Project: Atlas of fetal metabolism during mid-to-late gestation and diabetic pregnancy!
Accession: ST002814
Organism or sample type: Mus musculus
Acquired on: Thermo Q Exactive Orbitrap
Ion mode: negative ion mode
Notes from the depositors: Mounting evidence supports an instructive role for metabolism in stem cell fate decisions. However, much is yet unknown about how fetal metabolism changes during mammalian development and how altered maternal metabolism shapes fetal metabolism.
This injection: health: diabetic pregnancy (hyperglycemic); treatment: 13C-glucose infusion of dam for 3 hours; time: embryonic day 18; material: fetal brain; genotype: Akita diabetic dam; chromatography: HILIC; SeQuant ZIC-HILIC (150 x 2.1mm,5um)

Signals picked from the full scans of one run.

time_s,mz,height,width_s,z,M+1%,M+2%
729,254.918,2.7e4,62,-,-,-
729,312.010,2.5e4,66,-,-,-
729,138.909,2.4e4,38,-,-,-
729,116.914,1.8e4,35,-,-,-
729,215.046,1.4e4,83,-,-,-
729,194.895,1.4e4,38,-,-,-
729,176.894,1.3e4,38,-,-,-
729,276.931,1.3e4,70,-,-,-
729,200.940,1.2e4,59,-,-,-
729,206.936,1.0e4,38,-,-,-
729,244.873,1.0e4,21,-,-,-
729,154.958,9.5e3,45,-,-,-
729,316.043,9.0e3,28,-,-,-
729,266.009,8.1e3,28,-,-,-
733,198.953,3.6e4,83,-,-,-
733,328.923,3.0e4,55,-,-,-
733,220.935,1.8e4,59,-,-,-
733,194.934,9.2e3,35,-,-,-
733,236.886,8.3e3,24,-,-,-
736,154.946,4.2e4,42,-,-,-
736,173.956,3.3e4,38,-,-,-
736,232.923,2.8e4,42,-,-,-
736,174.953,2.1e4,45,-,-,-
736,293.175,1.8e4,512,-,-,-
736,258.920,1.5e4,55,-,-,-
736,298.912,1.5e4,73,-,-,-
736,187.059,1.0e4,83,-,-,-
736,197.901,9.1e3,31,-,-,-
739,185.089,1.6e5,17,-,-,-
739,319.062,1.6e5,11,-,-,-
739,265.056,1.1e5,14,-,-,-
739,203.087,1.1e5,17,-,-,-
739,115.919,1.0e5,14,-,-,-
739,313.184,1.0e5,14,-,-,-
739,219.065,7.0e4,17,-,-,-
739,245.022,6.8e4,14,-,-,-
739,229.079,6.3e4,17,-,-,-
739,285.037,4.4e4,14,-,-,-
739,251.061,4.3e4,14,-,-,-
739,243.080,4.0e4,14,-,-,-
739,269.072,3.5e4,14,-,-,-
739,99.924,3.5e4,55,-,-,-
739,287.038,3.2e4,14,-,-,-
739,223.086,3.0e4,40,-,-,-
739,170.100,2.5e4,33,-,-,-
739,381.201,2.2e4,73,-,-,-
739,188.091,1.7e4,56,-,-,-
739,233.101,1.7e4,440,-,-,-
739,205.085,1.4e4,14,-,-,-
739,269.022,1.4e4,35,-,-,-
739,145.085,1.4e4,320,-,-,-
739,199.096,1.3e4,493,-,-,-
739,215.091,8.7e3,27,-,-,-
743,462.001,5.8e4,13,-,-,-
743,304.066,4.8e4,13,-,-,-
743,331.182,3.8e4,13,-,-,-
743,238.107,3.1e4,458,-,-,-
743,286.056,2.3e4,13,-,-,-
743,272.991,1.8e4,13,-,-,-
743,361.149,1.5e4,379,-,-,-
743,99.007,1.4e4,71,-,-,-
743,240.142,1.2e4,83,-,-,-
743,260.128,9.1e3,27,-,-,-
746,440.019,1.0e5,36,-,-,-
746,488.134,7.6e4,23,1,39,-
746,490.122,6.4e4,23,-,-,-
746,510.113,4.7e4,13,-,-,-
746,504.112,4.3e4,16,-,-,-
746,344.048,3.8e4,33,-,-,-
746,526.093,3.2e4,26,-,-,-
746,510.130,3.2e4,26,-,-,-
746,196.035,3.1e4,30,-,-,-
746,182.979,2.4e4,46,-,-,-
746,159.065,2.1e4,551,-,-,-
746,532.537,1.7e4,19,-,-,-
746,100.021,1.2e4,425,-,-,-
746,143.011,1.0e4,20,-,-,-
749,320.045,1.8e5,23,-,-,-
749,195.032,1.1e5,30,-,-,-
749,319.909,9.8e4,26,-,-,-
749,358.017,8.1e4,33,1,18,-
749,320.100,8.0e4,23,-,-,-
749,320.030,7.6e4,23,-,-,-
749,319.983,7.4e4,23,-,-,-
749,326.081,5.8e4,23,-,-,-
749,129.027,5.5e4,16,-,-,-
749,320.013,5.0e4,19,-,-,-
749,320.144,4.8e4,16,-,-,-
749,686.097,4.4e4,26,-,-,-
749,86.022,2.9e4,20,-,-,-
749,667.123,2.0e4,16,-,-,-
749,73.679,1.8e4,16,-,-,-
749,185.116,1.4e4,265,-,-,-
749,226.952,1.3e4,479,-,-,-
749,183.101,1.3e4,405,-,-,-
749,660.055,1.2e4,23,-,-,-
749,91.029,1.1e4,432,-,-,-
749,281.159,1.0e4,30,-,-,-
752,424.034,1.9e5,26,1,17,-
752,172.060,1.9e5,23,1,12,-
